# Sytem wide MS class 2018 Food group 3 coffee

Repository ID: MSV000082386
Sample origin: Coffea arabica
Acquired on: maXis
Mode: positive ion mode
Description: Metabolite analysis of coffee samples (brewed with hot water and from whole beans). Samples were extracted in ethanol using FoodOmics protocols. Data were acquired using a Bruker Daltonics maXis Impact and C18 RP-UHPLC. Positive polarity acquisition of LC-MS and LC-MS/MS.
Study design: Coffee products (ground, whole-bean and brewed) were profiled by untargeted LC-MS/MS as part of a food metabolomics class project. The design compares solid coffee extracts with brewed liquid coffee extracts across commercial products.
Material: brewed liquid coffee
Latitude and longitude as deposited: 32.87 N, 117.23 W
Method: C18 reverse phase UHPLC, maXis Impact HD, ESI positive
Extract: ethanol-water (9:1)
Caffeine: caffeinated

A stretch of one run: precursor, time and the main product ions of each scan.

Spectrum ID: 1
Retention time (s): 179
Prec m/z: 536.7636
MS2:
    137.023 21
    139.038 15
    163.038 36
    164.039 8
    166.096 9
    181.096 6
    241.049 22
    242.057 11
    255.064 44
    256.070 9
    257.079 5
    265.049 21
    283.060 100
    284.066 21
    301.074 18
    307.179 8
    325.073 25
    326.074 7
    534.161 6
    534.203 9
    535.232 11
    536.759 7

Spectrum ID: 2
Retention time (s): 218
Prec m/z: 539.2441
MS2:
    163.040 33
    177.055 16
    183.065 60
    188.069 33
    195.083 12
    240.097 11
    341.186 10
    350.103 21
    366.134 73
    367.137 19
    368.115 10
    408.148 10
    494.181 100
    495.187 24
    522.172 42
    523.183 17
    536.189 18
    536.259 10
    537.180 12
    537.229 21
    537.268 10
    539.237 11

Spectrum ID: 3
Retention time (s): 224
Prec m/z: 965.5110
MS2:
    145.049 5
    163.060 4
    229.122 4
    239.179 7
    257.154 4
    267.174 2
    285.185 100
    286.189 22
    287.191 3
    303.195 47
    304.199 10
    325.112 2
    429.228 2

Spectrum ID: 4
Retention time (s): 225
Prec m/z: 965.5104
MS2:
    145.049 4
    163.059 4
    229.122 4
    239.179 8
    257.154 4
    267.174 3
    285.185 100
    286.189 24
    287.191 2
    303.195 46
    304.199 11
    447.241 2

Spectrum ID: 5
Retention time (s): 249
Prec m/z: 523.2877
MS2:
    86.097 18
    110.071 100
    135.042 8
    156.078 9
    161.062 6
    163.038 51
    164.044 17
    165.107 6
    166.059 8
    181.110 14
    195.097 7
    209.100 14
    227.113 89
    228.114 12
    309.151 6
    434.242 14
    503.166 7
    520.220 9
    521.152 7
    521.216 15
    521.295 6
    523.289 26

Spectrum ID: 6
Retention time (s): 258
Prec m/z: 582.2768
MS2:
    129.069 7
    137.060 5
    155.118 15
    163.040 15
    173.094 7
    183.114 36
    184.119 7
    195.087 9
    197.128 100
    198.131 15
    211.109 7
    225.124 52
    226.128 9
    289.116 5
    296.197 6
    312.159 9
    358.162 7
    407.229 37
    408.236 14
    435.219 6
    536.274 14
    580.210 11

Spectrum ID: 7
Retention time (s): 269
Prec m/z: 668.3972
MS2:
    86.096 25
    163.038 37
    177.056 11
    188.073 9
    213.088 7
    231.100 7
    284.124 12
    312.118 48
    329.173 10
    397.210 92
    398.212 11
    425.203 100
    426.210 23
    510.292 7
    538.286 36
    539.291 9
    651.370 8
    665.230 7
    665.279 8
    666.220 9
    666.261 10
    666.316 10

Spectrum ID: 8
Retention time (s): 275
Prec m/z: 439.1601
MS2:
    117.036 5
    135.044 16
    136.044 4
    137.058 4
    145.030 12
    163.039 100
    164.043 11
    178.087 4

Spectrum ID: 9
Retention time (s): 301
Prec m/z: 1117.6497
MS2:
    163.035 5
    247.113 6
    390.233 4
    579.255 4
    589.293 4
    590.354 5
    622.029 5
    671.420 6
    687.336 4
    687.413 4
    689.426 7
    760.461 10
    761.462 9
    762.476 4
    873.555 9
    874.551 4
    986.628 4
    1115.424 4
    1117.654 100

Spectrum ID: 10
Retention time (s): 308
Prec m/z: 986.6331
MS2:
    163.038 12
    984.371 5
    986.625 100

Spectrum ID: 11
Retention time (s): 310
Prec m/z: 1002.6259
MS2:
    163.038 7
    201.125 3
    285.184 3
    293.185 3
    392.259 3
    489.308 4
    493.301 3
    689.412 4
    760.464 4
    873.544 4
    1000.483 3
    1002.625 100

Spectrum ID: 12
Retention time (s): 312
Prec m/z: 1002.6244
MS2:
    152.106 1
    163.037 2
    390.238 2
    461.315 1
    475.295 1
    489.304 3
    490.306 1
    572.344 2
    574.364 1
    590.354 2
    591.339 1
    671.408 2
    672.402 1
    687.408 1
    689.422 4
    760.459 4
    761.465 4
    873.543 2
    874.538 1
    958.612 1
    1000.442 1
    1002.624 100

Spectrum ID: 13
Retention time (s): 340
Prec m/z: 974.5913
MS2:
    861.513 3
    974.589 100

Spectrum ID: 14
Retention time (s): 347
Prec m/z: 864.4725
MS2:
    483.287 2
    703.434 2
    704.436 3
    731.439 3
    864.468 100

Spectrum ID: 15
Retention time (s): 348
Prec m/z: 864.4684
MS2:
    703.439 5
    864.469 100

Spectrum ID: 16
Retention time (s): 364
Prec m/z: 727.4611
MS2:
    72.082 10
    74.060 5
    157.132 8
    171.112 4
    184.131 4
    185.129 11
    201.123 4
    245.186 7
    295.165 30
    296.169 5
    313.176 53
    314.176 9
    366.244 5
    384.249 12
    394.234 73
    395.236 17
    412.245 100
    413.246 25
    483.281 76
    484.285 18
    485.287 5
    596.367 6

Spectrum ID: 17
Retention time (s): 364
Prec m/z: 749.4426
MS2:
    338.208 1
    437.270 1
    477.268 1
    523.276 2
    524.278 1
    538.321 1
    590.356 2
    592.337 1
    618.346 1
    635.369 1
    636.358 13
    637.363 5
    638.363 2
    705.412 2
    706.416 1
    731.425 1
    749.443 100

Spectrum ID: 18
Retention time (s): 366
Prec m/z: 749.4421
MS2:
    590.345 3
    618.346 3
    636.358 16
    637.367 8
    749.442 100

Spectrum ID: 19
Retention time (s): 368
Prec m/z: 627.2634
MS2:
    185.130 14
    477.996 7
    542.004 9
    567.245 9
    623.030 5
    624.035 100
    625.039 26
    627.257 12

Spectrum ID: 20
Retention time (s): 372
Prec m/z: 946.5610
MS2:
    832.479 11
    946.569 100

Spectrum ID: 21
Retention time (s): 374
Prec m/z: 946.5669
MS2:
    393.249 7
    832.472 10
    946.570 100

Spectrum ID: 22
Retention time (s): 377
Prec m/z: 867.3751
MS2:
    327.230 5
    437.193 12
    438.197 3
    453.167 100
    454.170 29
    455.164 10

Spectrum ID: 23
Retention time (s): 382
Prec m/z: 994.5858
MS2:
    185.124 4
    295.166 6
    313.169 6
    394.229 19
    395.236 4
    399.229 7
    412.242 45
    413.247 12
    483.282 100
    484.284 32
    485.289 4
    512.308 28
    513.311 6
    537.339 6
    583.348 12
    584.352 6
    596.366 39
    597.365 18
    598.380 6
    709.445 16
    710.449 5

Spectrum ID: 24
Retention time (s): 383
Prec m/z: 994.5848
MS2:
    199.182 5
    282.180 4
    295.167 6
    313.175 10
    314.179 5
    384.246 8
    394.233 32
    395.239 6
    399.223 5
    412.244 65
    413.242 16
    483.281 100
    484.285 44
    485.285 7
    512.311 22
    513.311 11
    583.348 21
    584.353 9
    596.367 48
    597.370 19
    709.453 15
    710.451 7

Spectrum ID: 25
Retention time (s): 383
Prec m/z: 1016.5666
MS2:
    484.285 5
    1016.565 100

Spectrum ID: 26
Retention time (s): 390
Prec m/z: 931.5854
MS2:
    325.210 6
    377.185 7
    438.298 8
    440.305 4
    818.499 4
    931.584 100

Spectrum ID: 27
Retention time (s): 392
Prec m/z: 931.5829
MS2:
    325.215 10
    377.180 10
    378.178 3
    438.294 5
    931.583 100

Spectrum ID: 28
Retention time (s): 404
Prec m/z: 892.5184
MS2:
    745.445 6
    746.444 3
    892.517 100

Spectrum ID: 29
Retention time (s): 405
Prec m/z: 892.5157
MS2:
    745.450 8
    746.453 4
    892.515 100

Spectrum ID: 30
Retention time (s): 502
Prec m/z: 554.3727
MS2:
    554.372 100

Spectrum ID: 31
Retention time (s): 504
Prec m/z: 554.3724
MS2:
    554.372 100

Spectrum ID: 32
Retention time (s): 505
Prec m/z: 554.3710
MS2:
    554.372 100

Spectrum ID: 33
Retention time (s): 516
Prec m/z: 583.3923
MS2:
    583.395 100

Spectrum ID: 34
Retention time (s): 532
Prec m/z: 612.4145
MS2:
    612.414 100

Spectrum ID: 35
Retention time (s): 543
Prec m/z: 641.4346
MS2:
    641.435 100

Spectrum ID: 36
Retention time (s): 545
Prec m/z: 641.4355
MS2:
    641.437 100

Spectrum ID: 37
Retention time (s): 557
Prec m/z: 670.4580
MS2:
    311.298 3
    670.457 100

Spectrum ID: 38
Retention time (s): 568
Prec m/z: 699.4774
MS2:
    699.478 100

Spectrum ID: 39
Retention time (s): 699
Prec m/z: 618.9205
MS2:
    87.977 15
    289.945 14
    295.902 11
    351.958 12
    393.972 24
    413.979 18
    455.984 28
    475.993 18
    477.987 36
    540.005 100
    558.018 31
    615.577 16
    616.586 25

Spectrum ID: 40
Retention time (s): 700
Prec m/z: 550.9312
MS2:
    298.346 100

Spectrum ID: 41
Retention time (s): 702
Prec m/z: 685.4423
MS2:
    195.970 5
    237.980 4
    295.894 7
    317.874 10
    368.950 11
    685.437 100

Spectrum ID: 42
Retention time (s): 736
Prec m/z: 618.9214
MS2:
    158.964 20
    295.896 14
    368.957 25
    393.974 15
    413.984 16
    415.975 25
    455.990 26
    475.994 19
    477.988 32
    540.006 100
    558.023 40
    615.580 57
    616.584 91

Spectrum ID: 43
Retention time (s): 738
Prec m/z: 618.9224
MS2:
    195.968 17
    291.939 15
    331.962 16
    368.957 18
    393.970 43
    413.978 25
    475.996 27
    477.989 44
    540.009 100
    558.013 43
    615.582 95
    616.589 69

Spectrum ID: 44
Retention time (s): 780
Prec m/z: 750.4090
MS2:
    317.882 7
    476.930 5
    709.378 100
    710.386 54
    711.383 48
    712.384 17
    713.373 5

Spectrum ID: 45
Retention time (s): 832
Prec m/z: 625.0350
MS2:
    393.970 3
    455.988 2
    475.994 3
    477.989 5
    540.006 11
    558.018 4
    622.029 100
    623.032 18

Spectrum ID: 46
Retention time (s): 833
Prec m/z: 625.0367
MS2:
    393.970 2
    455.987 2
    475.994 2
    477.989 4
    540.007 11
    558.016 4
    622.029 100
    623.032 18
